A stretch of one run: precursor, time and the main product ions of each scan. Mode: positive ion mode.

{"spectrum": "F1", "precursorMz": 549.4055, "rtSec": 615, "m_z": [535.2719,523.2970,521.2913,520.2496,506.2154,505.2353,482.9818,481.2492,466.2504,462.2402,460.2769,449.2432,448.2523,448.2182,447.2203,436.2600,435.2502,435.2129,434.2379,433.2003,375.8794,372.1731,370.1450,341.1337,327.2015,271.3205,237.1102,215.0901,202.0948,199.0931,185.1329,171.1487,170.1167,147.0826,142.9369,119.0837], "int": [32,35,84,44,38,35,35,37,33,50,39,38,34,100,53,43,43,31,35,55,36,41,32,42,35,39,33,33,35,33,39,33,33,39,32,40]}

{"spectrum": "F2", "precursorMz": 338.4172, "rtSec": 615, "m_z": [322.3205,321.3131,304.3067,303.2993,300.8778,296.2906,270.9796,269.2658,268.2611,247.2333,245.2191,219.2102,212.2007,199.1857,184.1702,183.1777,182.0643,181.1579,169.1550,166.1378,158.1311,156.1380,153.1190,151.1456,142.1172,139.1086,137.1370,136.1205,135.1124,128.1065,126.1254,125.1339,125.0957,114.0911,107.0847,95.0891], "int": [17,100,16,23,17,23,16,15,14,15,17,17,36,16,23,22,20,15,15,17,14,14,17,16,17,16,16,14,17,15,18,19,14,14,17,22]}

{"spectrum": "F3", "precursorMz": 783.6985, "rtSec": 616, "m_z": [781.5160,779.5286,714.2399,639.4178,626.3892,611.3790,583.3298,569.3524,569.3173,524.8212,513.3098,508.4385,497.3004,471.2671,471.2142,469.2906,451.3828,425.2147,385.1869,362.9202,357.1481,305.1664,301.0897,285.2389,243.9438,243.0798,226.9517,199.0649,191.1048,185.0441,183.0754,181.0535,158.9600,158.1211,151.1113,128.9525], "int": [27,25,25,41,23,24,26,31,29,23,26,26,42,23,32,33,56,27,42,33,26,33,60,23,22,23,100,22,28,26,27,24,32,23,24,29]}

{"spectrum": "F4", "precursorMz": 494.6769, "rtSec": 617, "m_z": [492.7755,492.5353,492.3904,492.3073,491.7379,481.4527,479.2545,471.3540,468.3819,464.8140,452.1165,429.3575,409.2087,393.2014,373.2108,362.9237,361.2254,360.3397,329.1197,327.7817,324.8770,300.8678,288.9213,271.2060,270.3135,265.7379,264.9955,263.1167,251.1982,243.2756,242.2845,226.9511,162.9421,158.9616,129.0544,111.1130], "int": [41,64,27,30,45,32,31,31,40,44,32,38,38,30,39,52,33,45,31,33,35,32,42,43,70,43,33,31,35,70,76,100,45,68,32,38]}

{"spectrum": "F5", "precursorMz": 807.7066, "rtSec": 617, "m_z": [805.6446,804.6426,791.5156,789.5235,774.5173,721.4406,720.4316,719.4349,707.4296,689.4263,679.4304,678.4222,677.4187,641.4046,639.3987,638.4399,638.3973,637.3933,597.3578,571.3207,570.3409,569.3261,498.3080,497.3071,475.3336,439.1859,429.1748,423.1994,415.1509,371.1645,333.1974,318.0018,316.1201,315.0999,301.0837,226.9478], "int": [11,9,8,12,10,14,30,100,8,8,8,10,11,8,11,8,15,20,9,10,8,26,27,43,8,8,8,9,11,8,10,8,8,14,10,18]}

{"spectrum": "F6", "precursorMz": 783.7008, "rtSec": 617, "m_z": [780.5303,779.5932,695.4281,639.4110,597.3483,583.3490,571.3826,569.3279,542.2955,499.2440,498.3188,497.3052,485.2482,471.2185,469.2671,457.2045,456.8553,453.2046,392.1013,386.1709,385.1854,373.1114,332.2173,322.2567,315.1010,306.9075,301.0889,264.8983,237.0734,201.0326,199.0596,185.0380,181.0492,158.9595,157.0471,156.0362], "int": [19,31,17,16,17,31,16,51,18,27,21,100,19,28,28,17,23,17,16,29,29,55,18,18,28,18,44,18,20,31,19,17,28,18,18,19]}

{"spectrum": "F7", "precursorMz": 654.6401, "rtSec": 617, "m_z": [652.4358,638.2747,637.4849,636.4781,636.3104,592.4744,590.3655,588.4572,583.8704,581.1855,542.4233,430.9424,415.2005,377.2159,369.2271,368.2421,367.2756,313.1128,286.1373,282.2719,256.2382,250.8797,247.1804,227.9615,226.9491,200.9565,184.8841,162.0542,116.0415,115.0511,106.0556,105.0721], "int": [55,38,26,57,50,55,33,36,48,35,35,47,38,38,39,42,35,41,35,32,42,32,39,35,100,40,33,36,34,40,39,38]}

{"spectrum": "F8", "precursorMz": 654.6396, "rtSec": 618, "m_z": [652.5737,651.4562,637.4861,636.4767,625.4106,610.0582,594.4730,592.4960,585.4645,527.0640,516.8843,488.7429,485.2296,484.5591,482.3626,456.3674,399.2526,396.2270,383.1068,379.9173,375.2174,373.1464,369.2509,368.2420,354.2330,353.2224,336.8261,320.8514,310.1520,295.0188,242.9225,235.2027,229.1172,228.1483,173.1519,158.9693], "int": [30,28,86,100,28,36,42,31,33,29,28,36,32,28,30,28,44,34,36,32,30,30,28,27,45,58,33,28,43,36,55,31,38,36,31,43]}

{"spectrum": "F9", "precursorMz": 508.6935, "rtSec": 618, "m_z": [505.3947,505.3475,493.5634,466.4985,463.2376,453.7778,450.7899,450.4942,441.2944,437.2249,423.1955,413.2695,408.2682,390.1855,388.3676,376.1740,374.9938,371.1577,333.2745,314.2729,313.2707,312.2514,306.8904,292.2328,286.3030,285.3341,284.3299,284.2988,256.2677,243.2886,242.2065,240.9137,205.1168,164.9401,157.0988,109.1086], "int": [53,43,41,40,53,41,45,43,82,43,55,43,52,40,51,45,62,56,41,49,100,46,55,62,60,45,44,93,51,52,54,44,43,43,51,46]}

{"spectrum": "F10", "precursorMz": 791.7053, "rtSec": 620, "m_z": [789.5139,780.9171,757.5598,743.4019,727.4332,686.4781,673.3654,646.4615,581.7957,551.4341,541.7799,540.3773,536.3000,535.2888,524.8138,499.3136,497.3123,479.5775,468.8004,439.1448,362.9526,362.9223,360.2129,331.2174,317.2086,313.2722,303.1022,301.2135,288.8404,245.1200,226.9533,198.9729,197.1328,177.1708,158.9634,115.0363], "int": [98,54,42,41,44,42,55,41,41,45,56,43,41,99,41,41,100,47,49,41,48,41,41,52,75,62,53,54,43,45,42,63,57,52,42,48]}

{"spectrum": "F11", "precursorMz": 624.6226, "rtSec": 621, "m_z": [622.4899,622.4020,621.9007,621.4179,620.9185,611.4586,588.5105,576.5462,563.3814,552.7241,534.5591,523.6055,522.5924,512.2922,507.3047,503.2251,432.9196,410.4456,380.2368,374.2343,368.2413,364.9264,362.9239,359.2011,352.8033,344.0920,335.1656,303.1539,299.2133,294.2257,284.1078,270.9876,194.0957,158.9633], "int": [80,73,86,63,64,58,63,66,61,84,81,64,80,66,70,63,63,72,64,58,77,77,59,59,59,64,63,67,75,80,100,67,67,70]}

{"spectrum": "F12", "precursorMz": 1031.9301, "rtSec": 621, "m_z": [1014.7286,906.6206,849.6209,791.5184,761.8429,755.4244,749.1360,741.1782,718.9930,691.0997,634.8699,632.1860,627.3568,624.2851,620.7102,582.2177,581.3149,579.2731,537.2357,524.6085,523.5994,522.5951,517.3584,512.1796,505.2360,481.5533,451.1820,424.9035,404.9088,373.1648,367.0050,346.3142,337.1797,325.0489,276.9783,158.9591], "int": [25,21,20,27,22,20,21,20,22,22,27,22,25,25,22,21,22,21,23,21,70,100,20,22,25,19,20,21,22,19,23,23,20,23,19,31]}

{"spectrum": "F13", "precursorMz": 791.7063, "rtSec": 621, "m_z": [789.4918,789.4495,787.5173,730.3876,712.6889,708.4928,667.3622,625.4878,624.4955,624.3696,576.7612,536.2809,535.2880,523.5988,498.3188,497.3066,477.2788,475.3224,474.2881,453.3827,401.3766,374.8929,329.2462,322.8823,320.8636,313.2738,273.1563,243.0833,239.2355,226.9491,207.0762,200.9650,198.9782,188.1537,185.0411,184.9031], "int": [38,100,26,32,28,27,31,49,41,29,26,33,90,45,63,92,30,33,32,29,32,28,35,29,33,50,28,54,26,81,25,37,31,30,32,35]}

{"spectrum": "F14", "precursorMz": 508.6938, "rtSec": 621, "m_z": [506.3229,505.3979,505.3530,492.5592,490.3396,490.1419,489.8468,484.2910,476.9398,467.7793,466.5191,464.5096,458.4008,443.3623,419.2411,418.9111,407.1945,391.2546,383.2112,372.2658,371.1685,330.7030,329.7158,318.7938,314.1855,285.3032,276.1542,270.3089,257.2714,256.2580,188.0537,170.1143,154.1231,153.1069,125.0439], "int": [28,32,29,28,31,32,40,35,29,27,29,30,29,32,33,32,26,29,30,32,29,39,34,29,30,33,35,32,27,100,46,33,34,32,38]}

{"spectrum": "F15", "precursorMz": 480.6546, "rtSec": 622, "m_z": [478.7742,477.3570,477.2222,477.1570,441.2984,437.2115,381.1065,368.7730,367.1270,345.9179,342.2708,341.2076,327.9475,326.2020,284.2923,278.1818,277.2896,257.2661,256.2625,228.2681,228.2290,214.2273,209.0424,176.7867,161.0125,141.1654,141.0897], "int": [60,98,71,83,63,75,69,73,75,100,79,71,85,77,75,75,71,56,87,69,79,73,90,87,67,67,77]}

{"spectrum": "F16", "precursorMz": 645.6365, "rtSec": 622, "m_z": [643.4440,641.9755,635.0963,634.9208,622.8290,611.4388,605.1368,557.2631,507.4480,507.1253,504.2746,478.3706,439.1360,424.2104,376.2581,371.0496,362.9175,357.9424,350.9252,349.2906,341.1672,338.1085,333.2718,327.9114,326.7161,322.0746,320.8757,317.2055,312.2155,297.2201,252.8695,205.0792,188.1564,160.0374,158.9636,149.1316], "int": [86,60,75,56,58,81,59,69,55,59,71,58,71,66,67,55,100,59,59,63,53,60,70,66,55,56,59,95,58,60,58,71,74,70,67,53]}

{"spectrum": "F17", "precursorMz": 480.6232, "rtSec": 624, "m_z": [478.3354,478.2778,477.3228,473.8630,466.8239,463.3176,459.2956,449.7877,449.3362,432.9812,432.2693,425.4365,425.0139,414.2641,413.1954,337.9472,333.2699,329.1700,291.1341,284.2854,270.3190,256.3017,256.2596,230.1449,226.9546,191.9008,133.0868,128.1043,125.0995,103.0906], "int": [53,55,82,52,68,47,45,49,57,65,77,47,45,64,56,47,51,51,61,49,57,99,99,47,100,52,49,45,83,56]}

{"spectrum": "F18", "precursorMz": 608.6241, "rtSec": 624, "m_z": [606.5256,606.4276,605.4865,605.4261,605.3322,590.4861,585.0151,579.8378,576.3736,571.2966,570.6072,563.1872,527.8073,493.5442,493.1552,472.9071,443.9068,435.3240,426.7716,404.8243,381.1800,376.8718,356.2837,336.9316,313.2640,265.9649,256.2285,250.2212,236.2378,226.9465,200.9563,184.8975,169.0982,159.1162,142.9322,112.0631], "int": [59,88,67,58,70,61,62,55,65,89,70,76,74,55,55,62,53,62,64,58,55,58,62,61,73,55,76,65,58,58,76,68,62,56,100,53]}

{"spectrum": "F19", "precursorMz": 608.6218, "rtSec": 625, "m_z": [606.5668,606.4953,606.4263,606.3513,605.5038,605.2834,589.7370,585.4244,568.4085,561.3046,549.3790,542.7940,533.1748,518.3317,508.5467,473.9238,470.9047,432.0543,423.2926,401.1013,388.9197,359.2574,337.3257,333.1610,313.1902,268.9657,267.1021,265.9624,264.2703,250.2056,243.1731,233.1799,226.9529,224.8443,206.9357,200.9479], "int": [38,43,41,45,40,60,47,45,41,35,38,38,43,40,45,41,38,38,46,35,40,33,39,44,46,50,35,40,36,34,41,35,100,43,34,35]}

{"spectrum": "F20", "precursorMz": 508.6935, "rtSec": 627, "m_z": [506.5175,506.4458,506.3851,492.5562,490.3151,481.5110,467.1653,453.7866,444.7809,441.2960,440.1387,424.1461,422.9666,422.2220,406.3487,346.1707,306.8968,285.2973,280.1743,276.8730,271.3117,264.9315,256.3091,256.2582,253.9505,243.1088,237.9147,227.1246,188.0477,174.0803,172.1741,139.0720,137.1329,132.0859,122.0955], "int": [31,35,35,30,32,44,36,27,33,29,30,36,28,33,30,37,27,32,36,30,36,34,27,100,33,27,31,35,33,29,34,24,36,30,36]}

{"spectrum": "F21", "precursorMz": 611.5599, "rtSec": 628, "m_z": [609.3866,608.6534,608.4867,608.0159,601.4436,598.4167,582.4116,571.3116,565.2979,563.3407,547.1724,546.0418,533.3423,504.3747,488.3212,472.9017,466.8559,447.9030,430.9151,424.7408,409.2061,393.3647,393.0490,365.1291,360.2213,357.2662,341.1653,339.2816,336.9294,336.8521,306.8911,300.1686,270.9744,158.9864,151.0753,135.1223], "int": [100,49,59,59,55,44,87,61,52,49,43,43,43,48,49,69,43,49,45,51,53,51,56,44,55,45,49,52,47,60,84,51,53,48,52,77]}

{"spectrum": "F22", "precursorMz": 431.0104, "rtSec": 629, "m_z": [429.3748,429.3293,429.1849,428.4061,428.3051,428.2331,419.2578,411.3613,403.2130,388.9635,365.1320,347.7158,342.2049,320.8752,313.2540,311.2942,295.9387,294.9364,273.2618,266.1726,252.8773,235.1322,231.8118,227.9570,226.9496,221.1508,203.1320,184.8888,172.1189,158.9603,107.0870,97.0261], "int": [4,20,5,5,4,5,6,5,7,6,9,5,5,4,6,9,5,5,6,4,5,6,6,5,100,5,5,9,5,28,7,7]}

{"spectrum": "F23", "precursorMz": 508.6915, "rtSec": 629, "m_z": [507.1348,506.3496,506.3105,505.3232,505.2588,494.4518,493.5716,492.5464,491.5444,474.2928,469.3348,465.5056,464.4457,463.3774,452.4260,438.1778,422.2376,417.3814,403.8047,381.7793,371.1611,358.9186,348.3358,306.8936,284.3004,268.2942,257.2637,256.2945,244.2857,207.0420,200.9482,186.1121,177.1099,130.0557,102.0870], "int": [55,72,88,100,61,56,67,58,67,80,66,56,55,88,83,64,73,67,77,66,61,69,67,52,56,70,78,59,56,56,61,69,70,75,69]}

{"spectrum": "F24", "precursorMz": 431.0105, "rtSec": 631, "m_z": [429.3075,411.3680,411.0148,403.2331,394.3505,393.3566,386.3501,383.3636,371.2926,365.0599,362.9204,320.8618,311.2881,297.9963,297.0867,262.1141,247.8507,228.9604,227.9558,226.9518,219.0458,215.1986,184.8841,180.9147,159.1140,158.9659,157.1022,155.0908,142.9397,135.1104,133.1032,107.0850], "int": [19,15,8,12,5,9,7,10,17,8,6,7,8,7,7,6,7,6,8,100,11,6,7,7,7,20,9,9,8,7,9,11]}

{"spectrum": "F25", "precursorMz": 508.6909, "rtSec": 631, "m_z": [506.7854,506.6107,506.3470,505.3931,505.3350,494.4475,464.5144,463.3743,443.2790,441.2367,439.1373,383.6987,373.1729,371.1569,350.1581,349.2278,266.2836,257.2717,256.2979,256.2616,254.2832,243.2884,224.9342,222.1285,215.0906,210.1144,207.1566,186.1149,167.0115,125.0953], "int": [46,46,68,55,43,48,46,41,49,52,90,44,57,43,53,43,47,45,100,71,43,61,43,52,45,53,49,61,52,64]}

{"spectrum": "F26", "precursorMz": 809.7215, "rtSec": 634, "m_z": [807.7653,807.5303,791.6031,791.5198,723.4643,722.4575,721.4476,710.4495,695.9690,679.4434,640.3714,639.3723,626.4057,625.3881,591.4354,583.3481,569.3236,535.2806,523.6334,497.3127,475.3306,430.9152,385.1789,375.2864,373.1059,371.1604,362.9156,320.8689,314.2869,313.2802,280.1938,265.9609,202.0500,193.0414,177.1258,147.0829], "int": [23,51,20,25,28,31,100,25,19,20,27,68,22,23,20,27,53,46,20,62,32,32,27,20,27,33,49,19,20,19,22,23,22,20,19,22]}

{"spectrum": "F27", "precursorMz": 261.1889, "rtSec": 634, "m_z": [259.2792,259.1286,259.0783,257.0993,220.8668,187.0639,178.0035,123.0758], "int": [93,76,69,64,65,58,78,100]}

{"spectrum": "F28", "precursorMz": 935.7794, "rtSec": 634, "m_z": [932.6311,926.0488,902.5216,773.5118,770.3427,767.3682,759.5494,741.5529,728.7812,702.8658,679.3478,679.3256,659.3582,589.2065,583.8856,531.8394,523.5939,522.5952,505.3975,497.3102,494.5822,460.8331,430.9128,403.1092,345.0233,336.2453,321.1114,320.8705,313.2785,312.1350,309.1537,285.1153,274.2002,253.8740,226.9505,158.9642], "int": [42,30,30,83,27,40,35,29,26,34,60,34,100,27,32,27,31,59,30,32,25,25,28,27,37,27,31,34,28,30,32,25,35,27,52,27]}

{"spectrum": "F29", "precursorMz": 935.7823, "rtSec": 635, "m_z": [891.4466,856.0093,851.8340,773.5126,770.4759,739.2792,728.8065,702.8655,680.3376,679.3297,662.3809,660.4719,660.3641,659.4195,659.3605,611.6763,566.8928,523.5911,522.5928,465.0511,405.1338,404.9135,398.2617,392.8157,388.8422,362.9270,336.9356,318.0489,313.2696,305.0980,293.9771,271.1214,253.8779,252.8795,226.9486,158.9636], "int": [25,25,24,26,33,23,33,32,36,58,27,23,51,22,100,25,24,30,52,24,23,25,24,23,24,33,23,28,35,23,23,22,24,25,37,25]}

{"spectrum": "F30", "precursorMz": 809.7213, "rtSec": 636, "m_z": [807.5258,806.5325,791.5380,763.4293,722.4509,721.4493,709.4500,680.4517,679.4496,641.3816,640.3765,639.3723,625.3917,583.3491,570.3414,569.3281,561.1615,498.3180,497.3072,472.2253,437.2944,430.9149,429.1742,383.1402,377.2654,371.1722,362.9348,329.1263,313.2672,305.2484,301.0897,260.1984,240.2322,226.9503,173.1236,168.0476], "int": [100,6,17,6,16,14,6,11,7,16,22,78,8,6,10,12,6,14,24,6,6,8,7,6,8,8,11,9,9,6,9,6,6,7,7,6]}

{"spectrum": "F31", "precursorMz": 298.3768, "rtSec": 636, "m_z": [283.2913,280.3048,279.2344,240.2229,240.1242,185.8874,184.8849,158.9666], "int": [62,46,48,48,51,44,100,79]}

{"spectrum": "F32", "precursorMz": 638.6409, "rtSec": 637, "m_z": [635.5278,635.4839,635.4280,620.5026,618.6029,607.3987,606.5457,605.8548,605.3455,587.0610,583.7484,578.2226,569.3609,546.7590,508.6796,508.4148,430.9126,406.3616,387.2204,371.1664,370.8789,362.9199,353.2384,320.0544,310.9174,303.2351,300.9764,300.2001,252.8753,226.9500,192.8845,184.8986,158.9668,142.0683,139.0742,133.1014], "int": [35,51,22,20,31,46,28,30,30,28,34,33,29,28,37,35,61,31,28,50,39,28,30,28,29,28,29,28,32,100,28,33,39,35,36,31]}

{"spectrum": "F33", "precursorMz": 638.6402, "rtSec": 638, "m_z": [636.4804,636.3838,635.4662,620.4910,597.4494,595.4470,576.8167,569.3143,553.2922,532.3372,529.0136,505.4219,504.3756,498.9075,483.5180,460.3524,433.9699,430.9107,418.2414,407.2166,401.9449,393.7799,362.9295,337.2314,309.1969,298.6850,294.9411,283.2579,242.9232,235.1332,227.9597,226.9530,218.9171,198.8136,184.8860,147.9997], "int": [49,19,19,21,24,18,19,27,20,20,23,25,19,38,19,20,21,46,24,20,21,23,43,21,18,24,31,19,27,21,19,100,23,19,20,19]}

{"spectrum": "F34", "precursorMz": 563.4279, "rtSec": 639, "m_z": [561.5029,561.3975,560.3782,547.5028,539.2457,535.3034,535.2855,534.2617,532.3958,525.3344,524.3242,517.2513,506.5490,498.9031,479.0078,475.2521,462.2398,461.2358,436.2554,435.2597,434.2759,434.2101,433.2097,430.9173,420.2356,362.9264,330.8560,329.1750,294.9338,269.1625,256.2645,226.9509,189.0862,184.8901,158.9639,142.9375], "int": [23,43,36,22,27,39,37,38,31,28,28,41,23,26,30,23,31,35,22,60,25,44,74,100,25,93,24,23,22,27,24,88,22,25,72,26]}

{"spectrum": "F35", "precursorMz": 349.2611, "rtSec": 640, "m_z": [347.2561,347.1712,347.1304,321.8863,284.8337,269.9107,133.1057,98.9232], "int": [100,26,46,41,53,45,41,42]}

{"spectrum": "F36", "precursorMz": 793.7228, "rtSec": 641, "m_z": [791.5161,780.6044,774.5281,728.4633,727.4637,690.6754,661.4935,643.4079,633.4269,564.3591,537.3007,529.2577,523.5977,522.5992,498.3794,497.3051,494.5749,494.2784,493.2701,485.2501,456.8363,420.8803,401.1650,388.8490,377.2157,371.2372,362.9235,323.2504,320.8594,313.2723,273.2548,239.2274,226.9499,198.9807,195.0036,164.9218], "int": [59,43,36,68,34,36,33,33,44,34,100,34,36,43,33,71,34,33,47,44,37,34,36,36,36,34,57,32,53,55,35,64,54,40,67,35]}

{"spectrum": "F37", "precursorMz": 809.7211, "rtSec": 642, "m_z": [807.5768,807.5087,806.5627,724.3917,683.4247,682.4100,681.4174,680.3380,643.3219,639.3773,599.4320,561.3751,524.6138,498.3150,497.3122,497.1938,477.3522,475.3152,472.9126,466.5358,455.3335,435.1579,408.4157,401.9370,385.1689,377.2156,375.1738,373.0914,336.9362,335.2199,269.1516,264.9305,243.1761,226.9496,134.9991,121.1032], "int": [11,19,19,11,12,30,100,11,12,14,11,11,15,20,12,11,11,11,11,16,12,11,10,11,12,11,10,10,13,11,11,12,12,20,11,11]}

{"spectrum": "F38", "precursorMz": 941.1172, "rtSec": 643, "m_z": [939.5824,938.5923,923.4991,888.2819,856.2339,770.8479,762.7927,735.3917,671.4651,642.2775,598.8621,583.9181,524.6007,523.6013,523.3272,522.7993,522.5951,498.9169,466.5443,464.2818,459.8715,430.9139,400.8022,389.1982,371.8930,362.9271,302.1669,263.0455,226.9525,217.0471,207.0903,188.0552,172.9760,158.9641,148.9250,140.8557], "int": [4,8,4,4,4,6,4,4,4,4,5,4,18,38,4,5,100,4,4,4,6,8,4,4,4,5,4,4,10,5,4,5,4,7,4,5]}

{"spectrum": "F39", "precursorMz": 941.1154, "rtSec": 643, "m_z": [937.5743,906.9573,809.5611,806.5612,787.8434,770.8566,680.4693,634.8946,581.4215,566.8888,542.6791,525.5972,524.6027,523.5980,522.7458,522.5963,491.8446,465.2182,451.4700,439.2742,434.3290,425.9096,418.2602,384.0653,363.9277,357.1038,341.0170,339.2076,294.9418,270.3125,269.1914,242.9161,227.9558,226.9495,215.1082,158.9610], "int": [5,4,5,3,4,4,3,3,3,4,3,4,8,38,3,100,3,5,3,3,4,3,3,4,3,4,3,4,6,3,3,4,3,11,4,4]}

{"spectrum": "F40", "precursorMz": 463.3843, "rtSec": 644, "m_z": [461.7393,461.2971,460.3805,430.2411,428.7523,424.6703,419.3119,393.2106,348.8598,342.1019,333.6522,326.8821,293.1825,277.2238,275.1700,253.1389,226.9528,184.8923,166.0511,164.9195,158.9645,151.1117,127.1514], "int": [41,43,45,52,47,42,100,58,40,40,47,46,53,44,38,67,91,43,49,43,44,48,65]}

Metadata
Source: Cyanobacteria
Instrument: maXis
Preparation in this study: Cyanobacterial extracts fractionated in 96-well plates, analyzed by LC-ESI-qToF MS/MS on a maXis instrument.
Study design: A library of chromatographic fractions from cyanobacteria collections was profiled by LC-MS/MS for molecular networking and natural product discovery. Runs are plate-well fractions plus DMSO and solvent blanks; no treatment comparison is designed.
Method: LC-ESI-qToF MS/MS, maXis
Data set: Cyanobacteria
